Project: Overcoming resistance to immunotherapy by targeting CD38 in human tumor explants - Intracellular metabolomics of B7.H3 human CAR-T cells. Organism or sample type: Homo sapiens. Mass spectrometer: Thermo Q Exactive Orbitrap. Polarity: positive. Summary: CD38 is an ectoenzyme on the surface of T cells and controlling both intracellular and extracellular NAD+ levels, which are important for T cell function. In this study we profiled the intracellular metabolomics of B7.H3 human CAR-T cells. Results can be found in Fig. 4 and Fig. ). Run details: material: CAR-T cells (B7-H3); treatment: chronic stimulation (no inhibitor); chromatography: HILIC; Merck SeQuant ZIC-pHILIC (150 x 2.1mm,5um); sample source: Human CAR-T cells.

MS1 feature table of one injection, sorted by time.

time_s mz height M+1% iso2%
360 229.199 2.0e5 - -
360 183.083 2.0e5 - -
360 199.181 2.0e5 - -
361 253.080 6.0e5 - -
361 377.251 5.3e5 - -
361 91.107 4.7e5 - -
361 182.191 3.4e5 - -
362 118.053 3.9e5 - -
363 118.082 1.2e6 - -
363 119.084 5.6e5 - -
363 120.093 2.6e5 - -
365 212.199 2.4e5 - -
367 251.103 2.1e5 - -
368 228.098 1.0e6 - -
368 331.114 5.6e5 - -
368 259.093 3.7e5 - -
369 123.067 6.9e5 - -
369 169.109 4.6e5 - -
369 191.093 3.6e5 - -
369 209.103 3.6e5 - -
369 212.104 3.2e5 - -
369 142.061 2.5e5 - -
369 192.139 2.0e5 - -
370 277.103 1.7e6 13 -
370 278.114 3.3e5 - -
370 234.918 2.6e5 - -
372 90.066 1.6e6 - -
372 171.028 6.4e5 - -
372 193.109 5.2e5 - -
372 194.104 4.1e5 - -
372 134.071 2.3e5 - -
372 144.113 2.1e5 - -
372 174.124 2.0e5 - -
373 156.051 3.7e5 - -
373 327.102 2.6e5 - -
374 239.086 7.3e5 - -
374 292.114 2.8e5 - -
375 245.066 6.1e5 - -
376 328.121 1.3e6 - -
376 217.104 3.1e5 - -
377 128.954 2.0e6 - -
377 145.072 6.6e5 - -
377 155.075 5.8e5 - -
377 185.056 4.2e5 - -
377 113.035 2.8e5 - -
379 98.071 1.6e6 - -
379 101.071 1.3e6 - -
379 97.076 1.0e6 - -
379 102.066 4.4e5 - -
379 177.114 4.4e5 - -
379 139.098 4.0e5 - -
379 153.114 3.3e5 - -
379 282.120 2.7e5 - -
379 178.109 2.5e5 - -
379 307.077 2.5e5 - -
379 204.100 2.2e5 - -
380 133.032 2.0e6 8 6
380 185.065 1.5e6 - -
380 157.079 2.7e5 - -
380 240.156 2.4e5 - -
381 126.074 3.5e5 - -
381 143.101 2.3e5 - -
382 157.072 6.7e5 - -
382 107.061 3.3e5 - -
382 200.036 3.1e5 - -
383 140.045 1.1e6 - -
383 156.067 5.9e5 - -
383 157.097 5.5e5 - -
383 156.079 4.9e5 - -
383 316.223 2.3e5 - -
384 104.053 4.6e5 - -
386 107.066 7.4e5 - -
386 168.085 2.7e5 - -
387 138.055 4.6e5 - -
388 273.108 7.0e5 14 -
388 208.108 4.2e5 - -
388 146.111 2.7e5 - -
389 138.076 3.6e5 - -
389 147.115 2.3e5 - -
390 87.044 9.1e5 - -
391 104.107 8.5e5 - -
391 90.092 7.0e5 - -
391 212.056 6.6e5 - -
391 170.118 4.6e5 - -
391 207.077 2.2e5 - -
391 330.119 2.1e5 - -
393 112.051 8.9e5 - -
394 263.124 5.8e5 - -
394 147.077 3.3e5 - -
394 216.098 2.2e5 - -
394 157.170 2.1e5 - -
395 178.123 1.0e6 - -
395 221.113 1.0e6 - -
395 230.102 8.0e5 - -
395 244.093 5.4e5 - -
395 74.060 4.8e5 - -
395 72.045 4.0e5 - -
395 297.108 3.9e5 - -
396 189.087 1.6e6 8 6
396 113.107 2.9e5 - -
